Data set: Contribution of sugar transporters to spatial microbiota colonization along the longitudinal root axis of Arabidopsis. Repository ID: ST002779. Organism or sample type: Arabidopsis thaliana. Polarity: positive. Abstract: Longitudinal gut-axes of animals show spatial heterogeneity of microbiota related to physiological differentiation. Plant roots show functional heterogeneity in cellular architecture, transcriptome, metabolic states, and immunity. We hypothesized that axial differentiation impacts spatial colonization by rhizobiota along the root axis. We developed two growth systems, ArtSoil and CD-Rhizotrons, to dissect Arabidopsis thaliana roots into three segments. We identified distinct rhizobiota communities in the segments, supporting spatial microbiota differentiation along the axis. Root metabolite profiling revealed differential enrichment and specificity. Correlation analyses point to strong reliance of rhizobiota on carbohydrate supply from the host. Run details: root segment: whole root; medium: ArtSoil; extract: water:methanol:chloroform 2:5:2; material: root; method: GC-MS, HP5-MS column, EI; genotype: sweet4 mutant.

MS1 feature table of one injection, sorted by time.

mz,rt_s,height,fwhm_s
361.2,1297,4.0e3,3
203.0,1297,2.9e3,3
257.1,1297,2.4e3,4
197.1,1297,6.0e3,2
189.0,1297,4.6e3,3
231.1,1297,3.9e3,2
104.0,1297,2.0e3,3
103.0,1297,1.2e4,3
143.0,1297,4.3e3,2
243.1,1297,4.0e3,3
157.0,1297,2.9e3,4
246.1,1297,2.3e3,2
220.1,1297,2.3e3,2
145.0,1297,2.3e3,3
232.0,1297,2.2e3,4
218.1,1297,1.5e4,3
318.1,1297,1.0e4,2
289.1,1297,9.8e3,2
305.1,1297,9.0e3,2
230.1,1297,6.8e3,2
319.1,1297,6.6e3,2
169.0,1297,4.4e3,3
343.1,1297,4.3e3,2
265.0,1297,4.1e3,3
233.1,1297,4.0e3,2
306.1,1297,3.5e3,2
320.1,1297,3.3e3,2
259.1,1297,2.9e3,2
271.1,1297,2.9e3,4
199.0,1297,2.8e3,2
245.1,1297,2.3e3,2
569.3,1297,2.2e3,2
273.0,1297,2.1e3,2
171.0,1297,2.1e3,2
190.0,1297,2.1e3,3
345.1,1297,2.1e3,2
155.0,1297,2.0e3,4
433.2,1298,9.5e3,2
219.1,1298,5.9e3,3
293.1,1298,4.6e3,2
593.3,1298,1.8e3,2
344.1,1298,1.9e3,2
295.1,1310,1.9e3,2
181.0,1316,2.2e3,3
131.0,1317,1.5e4,3
294.1,1317,6.8e3,2
143.0,1317,5.3e3,2
89.0,1317,4.0e3,2
116.0,1317,3.6e3,4
145.0,1317,3.0e3,2
259.1,1317,3.0e3,2
201.0,1317,2.4e3,4
187.0,1317,2.1e3,2
141.0,1317,2.1e3,2
301.1,1317,2.0e3,2
175.0,1317,1.9e3,3
391.1,1317,1.9e3,2
117.0,1317,1.3e4,2
309.1,1317,1.3e4,2
319.1,1317,1.1e4,2
232.1,1317,9.9e3,2
229.1,1317,9.8e3,2
189.0,1317,9.0e3,2
231.1,1317,8.5e3,2
293.1,1317,7.8e3,2
157.0,1317,7.3e3,2
235.1,1317,6.9e3,2
203.1,1317,6.5e3,2
155.0,1317,5.8e3,2
163.0,1317,4.5e3,2
161.0,1317,4.2e3,2
101.0,1317,4.1e3,3
241.1,1317,3.9e3,2
257.1,1317,3.8e3,3
252.1,1317,3.7e3,2
237.1,1317,3.6e3,2
132.0,1317,3.2e3,3
247.1,1317,3.0e3,2
295.1,1317,2.9e3,2
251.0,1317,2.9e3,2
159.0,1317,2.7e3,2
323.2,1317,2.5e3,2
156.0,1317,2.4e3,18
183.0,1317,2.4e3,2
162.0,1317,2.2e3,2
139.0,1317,2.2e3,2
317.1,1317,2.1e3,2
199.0,1317,2.0e3,2
215.0,1317,1.9e3,2
331.1,1317,1.1e4,2
236.1,1317,4.9e3,2
233.1,1317,4.1e3,2
109.0,1317,2.8e3,6
72.0,1317,2.8e3,6
234.0,1317,2.6e3,2
345.1,1317,2.4e3,2
227.1,1317,2.0e3,4
289.1,1317,1.9e3,2
230.1,1319,1.0e4,2
305.1,1319,8.8e3,2
320.1,1319,2.7e3,2
433.3,1319,8.7e3,2
319.1,1319,7.4e3,2
265.1,1319,6.7e3,2
293.1,1319,6.1e3,2
231.1,1319,4.8e3,2
306.1,1319,4.6e3,2
190.1,1319,3.1e3,2
307.1,1319,2.5e3,2
344.1,1319,2.0e3,2
318.1,1320,8.6e3,2
291.1,1320,3.2e3,2
523.3,1320,2.3e3,2
354.2,1328,7.8e3,2
265.0,1329,5.8e3,3
268.0,1329,3.2e3,3
450.2,1329,2.3e3,2
266.0,1329,2.2e3,3
340.1,1329,1.8e3,2
339.0,1329,3.7e3,2
206.0,1329,3.0e3,5
399.0,1329,2.8e3,2
403.0,1329,2.7e3,3
417.0,1329,2.2e3,2
341.0,1329,1.7e4,2
503.2,1329,1.4e4,2
369.1,1329,1.1e4,2
267.0,1329,1.0e4,2
504.1,1329,8.0e3,2
415.1,1329,6.7e3,2
401.0,1329,6.1e3,2
505.2,1329,5.3e3,2
324.9,1329,4.1e3,2
279.0,1329,3.8e3,2
145.1,1329,3.0e3,2
235.0,1329,2.1e3,2
359.0,1329,2.0e3,2
327.0,1329,7.7e3,3
489.1,1329,2.2e3,2
475.0,1329,2.0e3,2
165.0,1329,2.3e3,79
157.0,1330,2.3e3,6
243.1,1331,6.5e3,2
271.1,1331,4.5e3,2
319.1,1331,3.1e3,2
245.0,1331,2.4e3,2
229.0,1331,2.1e3,2
244.1,1331,2.0e3,2
72.0,1331,2.0e3,22
231.1,1331,3.8e3,2
211.0,1331,2.6e3,3
169.0,1331,1.6e4,2
315.1,1331,1.5e4,2
258.1,1331,4.9e3,2
236.1,1331,3.2e3,2
259.1,1331,2.4e3,2
280.1,1331,1.9e3,4
230.1,1331,8.6e3,2
299.1,1331,6.9e3,3
382.1,1331,2.6e3,2
203.0,1339,2.5e3,3
467.5,1339,2.0e3,2
361.1,1345,2.1e3,2
378.1,1345,2.9e3,2
450.2,1345,2.1e3,2
455.4,1352,2.5e3,2
295.0,1353,1.9e3,3
361.1,1358,2.6e3,2
169.0,1365,4.5e3,2
243.1,1365,3.5e3,3
245.0,1365,1.9e3,2
319.1,1365,1.8e3,3
361.2,1365,1.1e4,2
264.0,1365,4.9e3,2
271.1,1365,3.4e3,2
155.0,1365,2.4e3,5
305.1,1365,1.9e3,3
232.1,1371,3.3e3,2
211.0,1371,2.1e3,12
343.0,1372,4.0e3,3
268.0,1372,3.1e3,3
206.0,1372,2.1e3,3
403.0,1372,2.0e3,4
295.1,1372,1.4e4,2
341.0,1372,1.3e4,3
267.0,1372,8.3e3,3
369.1,1372,7.3e3,2
504.1,1372,5.0e3,2
265.0,1372,4.3e3,3
370.1,1372,3.0e3,2
279.0,1372,2.8e3,2
339.0,1372,2.0e3,2
399.0,1372,1.9e3,2
415.0,1373,4.4e3,2
401.0,1373,4.1e3,2
325.0,1373,3.0e3,3
145.0,1373,2.5e3,4
371.1,1373,2.0e3,2
503.2,1373,9.2e3,2
505.2,1373,3.3e3,2
284.0,1373,2.0e3,4
121.0,1376,1.8e3,32
125.0,1376,1.8e3,20
487.1,1381,2.2e3,5
297.1,1383,1.3e4,2
482.4,1388,1.8e3,2
297.1,1392,8.7e3,2
233.0,1392,2.1e3,3
232.1,1392,7.1e3,2
231.1,1393,2.3e3,3
83.1,1399,4.9e3,3
185.0,1399,2.2e3,3
121.1,1399,9.5e3,2
145.1,1399,9.0e3,2
81.1,1399,7.9e3,3
255.1,1399,7.8e3,3
107.1,1399,7.8e3,3
130.0,1399,6.2e3,3
173.1,1399,4.2e3,2
189.1,1399,4.0e3,3
111.1,1399,3.8e3,3
157.0,1399,3.7e3,3
155.0,1399,3.6e3,3
108.0,1399,2.3e3,3
229.1,1399,2.1e3,3
95.1,1399,1.1e4,3
367.3,1399,9.1e3,2
119.1,1399,9.0e3,3
105.0,1399,7.4e3,3
161.1,1399,6.9e3,2
163.1,1399,6.5e3,3
71.1,1399,6.4e3,3
91.1,1399,6.1e3,3
261.2,1399,5.2e3,2
160.1,1399,5.2e3,2
123.1,1399,4.6e3,3
120.1,1399,4.4e3,3
146.1,1399,3.8e3,2
215.1,1399,3.0e3,2
289.2,1399,2.6e3,2
201.1,1399,2.3e3,2
247.2,1399,2.3e3,3
171.0,1399,2.2e3,3
144.0,1399,2.1e3,3
162.1,1399,2.1e3,2
122.1,1399,2.0e3,3
159.1,1399,7.7e3,2
109.1,1399,6.9e3,3
342.3,1399,6.3e3,3
93.0,1399,5.1e3,3
143.1,1399,5.0e3,3
213.1,1399,4.6e3,2
203.1,1399,3.9e3,2
137.1,1399,3.1e3,3
457.4,1399,3.0e3,2
158.0,1399,2.8e3,3
125.1,1399,2.7e3,4
106.0,1399,2.5e3,3
199.1,1399,2.2e3,2
273.2,1399,2.1e3,3
136.0,1399,2.0e3,3
118.0,1399,1.9e3,2
472.5,1400,9.1e3,2
175.1,1400,3.6e3,2
259.1,1400,2.9e3,3
315.1,1400,2.5e3,4
239.1,1400,2.2e3,3
271.1,1400,1.9e3,3
257.1,1400,7.2e3,2
233.1,1400,3.4e3,3
243.1,1400,3.0e3,3
169.0,1400,2.7e3,3
231.1,1400,1.9e3,3
361.1,1400,4.3e3,3
258.1,1400,6.1e3,2
232.1,1400,5.9e3,2
109.1,1411,5.3e3,3
120.0,1411,3.8e3,2
123.0,1411,3.4e3,3
155.0,1411,3.2e3,3
211.1,1411,2.8e3,3
160.1,1411,2.6e3,2
239.1,1411,2.4e3,5
187.1,1411,2.2e3,2
110.0,1411,2.1e3,4
227.1,1411,2.1e3,2
255.2,1411,1.6e4,2
394.4,1411,1.2e4,2
81.1,1411,1.1e4,2
159.1,1411,9.0e3,2
97.1,1411,8.2e3,3
145.1,1411,7.6e3,3
95.1,1411,7.3e3,3
105.1,1411,6.8e3,3
91.0,1411,6.2e3,3
93.0,1411,5.8e3,2
121.1,1411,5.3e3,2
213.1,1411,5.2e3,2
143.1,1411,4.7e3,2
351.3,1411,4.5e3,2
157.0,1411,4.2e3,3
354.3,1411,3.1e3,2
171.0,1411,2.8e3,2
185.0,1411,2.4e3,2
229.1,1411,2.1e3,2
241.1,1411,2.1e3,2
94.0,1411,2.0e3,2
108.0,1411,1.8e3,3
484.5,1411,1.4e4,2
119.0,1411,8.3e3,3
107.0,1411,6.4e3,2
355.2,1411,6.3e3,3
161.1,1411,5.4e3,2
67.0,1411,5.1e3,3
379.3,1411,5.0e3,2
215.1,1411,4.5e3,2
173.1,1411,3.6e3,3
199.1,1411,3.4e3,2
271.2,1411,2.9e3,2
201.1,1411,2.6e3,2
243.1,1411,2.3e3,3
175.1,1411,2.2e3,3
106.0,1411,2.1e3,4
352.3,1411,2.0e3,2
228.1,1411,2.0e3,2
344.1,1411,1.8e3,3
139.1,1411,5.7e3,2
158.1,1411,3.1e3,3
146.1,1411,3.1e3,2
137.1,1411,2.6e3,3
82.0,1411,2.4e3,5
372.2,1411,2.2e3,2
469.3,1411,1.9e3,2
204.1,1420,6.6e3,5
189.0,1420,3.9e3,3
346.1,1420,3.5e3,4
203.0,1420,2.4e3,3
230.1,1420,2.4e3,3
232.1,1420,1.4e4,2
129.0,1420,1.4e4,2
103.0,1420,1.3e4,3
169.1,1420,1.2e4,2
271.1,1420,9.1e3,2
320.1,1420,5.3e3,2
305.1,1420,5.2e3,2
231.1,1420,4.0e3,2
306.1,1420,3.7e3,2
229.1,1420,3.2e3,2
157.0,1420,3.2e3,3
244.0,1420,2.9e3,2
334.1,1420,2.8e3,2
155.0,1420,2.6e3,3
261.0,1420,1.9e3,2
218.1,1420,1.4e4,3
117.0,1420,7.1e3,3
219.1,1420,6.6e3,3
245.1,1420,3.7e3,2
332.1,1420,2.6e3,3
216.1,1420,2.5e3,2
260.0,1420,2.4e3,2
304.1,1420,2.3e3,2
243.1,1421,9.2e3,2
205.1,1421,7.2e3,3
319.1,1421,3.9e3,2
262.1,1421,3.9e3,2
206.1,1421,2.6e3,4
358.1,1421,2.4e3,3
369.1,1422,5.9e3,3
401.0,1422,2.8e3,3
268.0,1422,2.1e3,6
341.0,1422,1.0e4,4
503.2,1422,7.2e3,3
415.0,1422,3.5e3,3
279.0,1422,2.1e3,3
295.1,1422,1.2e4,3
504.1,1422,4.0e3,3
505.1,1422,2.6e3,3
325.0,1422,2.5e3,4
342.0,1422,4.2e3,3
403.0,1422,2.0e3,4
483.4,1425,1.8e3,2
154.0,1435,2.4e3,4
158.1,1435,1.2e4,2
179.1,1435,7.1e3,2
200.1,1435,6.3e3,2
249.1,1435,3.7e3,3
168.0,1435,3.6e3,2
345.2,1435,3.3e3,2
328.1,1435,2.8e3,3
251.0,1435,2.4e3,3
206.1,1435,2.3e3,2
65.0,1435,1.8e3,3
157.1,1435,1.7e4,2
189.1,1435,1.6e4,2
134.1,1435,1.5e4,2
355.3,1435,1.4e4,2
329.3,1435,1.4e4,2
201.1,1435,1.4e4,2
171.1,1435,1.4e4,2
132.1,1435,1.3e4,2
